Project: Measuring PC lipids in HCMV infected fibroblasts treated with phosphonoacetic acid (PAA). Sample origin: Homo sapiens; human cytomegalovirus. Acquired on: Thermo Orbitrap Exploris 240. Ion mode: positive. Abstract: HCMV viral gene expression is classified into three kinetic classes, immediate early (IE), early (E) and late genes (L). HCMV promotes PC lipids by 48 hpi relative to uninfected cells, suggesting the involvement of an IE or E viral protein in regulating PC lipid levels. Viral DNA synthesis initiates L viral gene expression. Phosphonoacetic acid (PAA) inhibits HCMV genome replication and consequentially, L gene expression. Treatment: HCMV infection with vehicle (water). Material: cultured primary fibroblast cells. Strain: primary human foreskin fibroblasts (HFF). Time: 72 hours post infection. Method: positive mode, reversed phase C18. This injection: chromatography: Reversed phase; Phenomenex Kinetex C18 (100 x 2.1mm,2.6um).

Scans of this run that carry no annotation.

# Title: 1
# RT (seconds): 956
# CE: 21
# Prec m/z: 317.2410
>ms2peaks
(78.951 7935)
(102.128 10000)
(206.263 7129)
(284.214 7339)
(311.295 8999)

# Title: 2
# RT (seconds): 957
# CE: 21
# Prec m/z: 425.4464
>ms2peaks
(51.578 10000)
(61.400 7486)
(64.625 7229)
(67.433 7137)
(67.444 7577)
(77.332 6857)
(101.696 9057)
(104.100 7897)
(142.236 6926)
(202.711 7131)
(354.478 7171)

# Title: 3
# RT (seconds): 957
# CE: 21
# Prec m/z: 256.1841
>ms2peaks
(88.076 59)
(125.107 58)
(194.009 441)
(256.184 10000)

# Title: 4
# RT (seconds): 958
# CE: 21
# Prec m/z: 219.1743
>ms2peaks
(103.113 200)
(145.168 246)
(177.091 244)
(219.174 10000)

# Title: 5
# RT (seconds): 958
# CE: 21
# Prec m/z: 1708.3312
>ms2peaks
(175.277 8291)
(216.997 8589)
(219.028 8633)
(255.994 8984)
(262.213 8911)
(782.828 10000)

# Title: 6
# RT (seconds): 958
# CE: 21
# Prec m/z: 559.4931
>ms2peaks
(90.950 5957)
(99.050 5771)
(107.862 5869)
(119.043 5547)
(158.964 10000)
(170.154 8950)
(238.112 5933)
(239.142 6050)
(282.988 6436)
(322.863 5732)
(539.871 5884)

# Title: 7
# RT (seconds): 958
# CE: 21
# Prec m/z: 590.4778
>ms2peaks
(87.007 1735)
(93.080 1650)
(102.128 10000)
(108.014 1843)
(115.084 1479)
(163.964 1492)
(213.980 1998)
(233.157 1830)
(257.776 1725)
(284.917 1809)
(304.043 1735)
(306.705 1556)
(356.940 1733)

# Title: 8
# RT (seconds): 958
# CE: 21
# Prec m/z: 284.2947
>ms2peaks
(202.067 57)
(284.294 10000)

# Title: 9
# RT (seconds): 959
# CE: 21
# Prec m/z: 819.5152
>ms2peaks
(156.175 10000)
(233.031 7886)
(242.058 6436)
(299.816 7744)
(321.203 7241)
(403.188 7881)

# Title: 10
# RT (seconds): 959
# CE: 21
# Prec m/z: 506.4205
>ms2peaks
(58.702 3818)
(74.624 4048)
(78.245 3491)
(101.052 3682)
(102.632 4009)
(116.107 10000)
(134.769 3335)
(235.366 3999)
(307.458 4443)
(324.819 4585)

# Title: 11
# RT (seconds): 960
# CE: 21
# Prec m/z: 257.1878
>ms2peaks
(50.908 103)
(191.129 93)
(195.012 121)
(196.006 160)
(226.992 109)
(257.188 10000)

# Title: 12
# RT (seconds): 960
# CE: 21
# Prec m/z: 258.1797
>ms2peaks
(56.891 332)
(156.090 366)
(196.005 959)
(258.179 10000)

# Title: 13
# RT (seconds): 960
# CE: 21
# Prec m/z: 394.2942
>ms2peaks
(105.886 5217)
(150.027 7706)
(151.027 8494)
(195.123 8384)
(209.116 10000)
(210.246 4733)
(260.113 5187)
(286.160 5661)
(338.654 6035)

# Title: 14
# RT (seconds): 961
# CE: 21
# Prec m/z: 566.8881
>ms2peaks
(80.969 2661)
(156.192 2779)
(158.964 10000)
(187.095 2657)
(281.296 3891)
(282.280 6002)
(282.296 3543)
(283.282 6407)
(297.168 2604)
(299.305 3302)
(300.308 5491)
(309.327 3641)
(310.310 6710)
(310.330 5528)
(311.313 5761)
(328.339 5901)
(373.444 3102)
(430.914 5065)

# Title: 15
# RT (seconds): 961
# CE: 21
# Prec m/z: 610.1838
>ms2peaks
(282.279 1147)
(288.352 1127)
(355.069 7578)
(459.982 1042)
(537.536 1355)
(610.184 10000)

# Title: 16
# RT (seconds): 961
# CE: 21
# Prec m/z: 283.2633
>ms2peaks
(89.060 925)
(133.086 773)
(265.180 510)
(279.267 709)
(283.264 10000)

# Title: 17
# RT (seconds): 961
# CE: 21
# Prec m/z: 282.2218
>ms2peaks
(51.137 383)
(70.771 353)
(80.036 403)
(103.176 396)
(132.604 367)
(147.235 392)
(235.567 385)
(282.222 10000)

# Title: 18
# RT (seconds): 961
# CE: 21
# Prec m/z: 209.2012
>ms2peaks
(149.023 406)
(167.034 62)
(209.201 10000)

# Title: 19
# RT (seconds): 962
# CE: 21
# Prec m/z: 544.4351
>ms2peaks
(135.867 6332)
(154.159 7965)
(167.993 5530)
(227.084 10000)
(246.752 6319)
(283.045 5350)
(384.401 6295)
(389.059 5676)

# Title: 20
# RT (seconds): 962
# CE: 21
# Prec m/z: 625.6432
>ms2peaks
(88.112 10000)
(154.008 1527)
(173.072 1591)
(239.096 1855)
(346.889 1722)
(513.256 4768)
(625.637 7344)

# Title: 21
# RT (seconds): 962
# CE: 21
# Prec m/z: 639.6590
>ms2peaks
(102.128 10000)
(103.131 1637)
(437.654 1461)
(639.660 1932)

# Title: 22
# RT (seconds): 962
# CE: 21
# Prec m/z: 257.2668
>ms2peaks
(74.009 71)
(82.065 91)
(195.013 269)
(196.005 158)
(238.997 89)
(257.267 10000)

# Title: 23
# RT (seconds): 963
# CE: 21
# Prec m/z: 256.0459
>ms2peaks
(125.107 888)
(194.009 5860)
(256.046 10000)

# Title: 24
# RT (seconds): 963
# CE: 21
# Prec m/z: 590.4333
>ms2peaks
(102.128 10000)
(103.069 1503)
(183.076 1241)
(206.108 1180)
(537.218 1372)
(590.434 2062)

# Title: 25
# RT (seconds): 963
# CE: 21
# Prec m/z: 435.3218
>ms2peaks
(51.706 2465)
(98.001 2333)
(105.511 3091)
(129.283 2465)
(173.055 2893)
(435.325 10000)

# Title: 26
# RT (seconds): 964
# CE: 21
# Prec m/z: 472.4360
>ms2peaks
(58.054 3201)
(102.128 10000)
(144.870 3525)
(146.920 3035)
(231.886 3250)
(370.910 3584)

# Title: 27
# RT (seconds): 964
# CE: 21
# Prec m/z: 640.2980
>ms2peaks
(88.944 1475)
(102.128 10000)
(445.390 1538)
(466.496 1464)
(547.228 1511)

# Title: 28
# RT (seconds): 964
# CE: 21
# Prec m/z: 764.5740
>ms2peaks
(102.128 10000)
(764.574 3704)

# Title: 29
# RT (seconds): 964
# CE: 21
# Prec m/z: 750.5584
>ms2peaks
(88.112 10000)
(750.558 5283)

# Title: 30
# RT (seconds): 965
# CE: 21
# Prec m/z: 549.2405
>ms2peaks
(87.036 4170)
(413.266 10000)
(458.171 3782)
(469.982 4636)
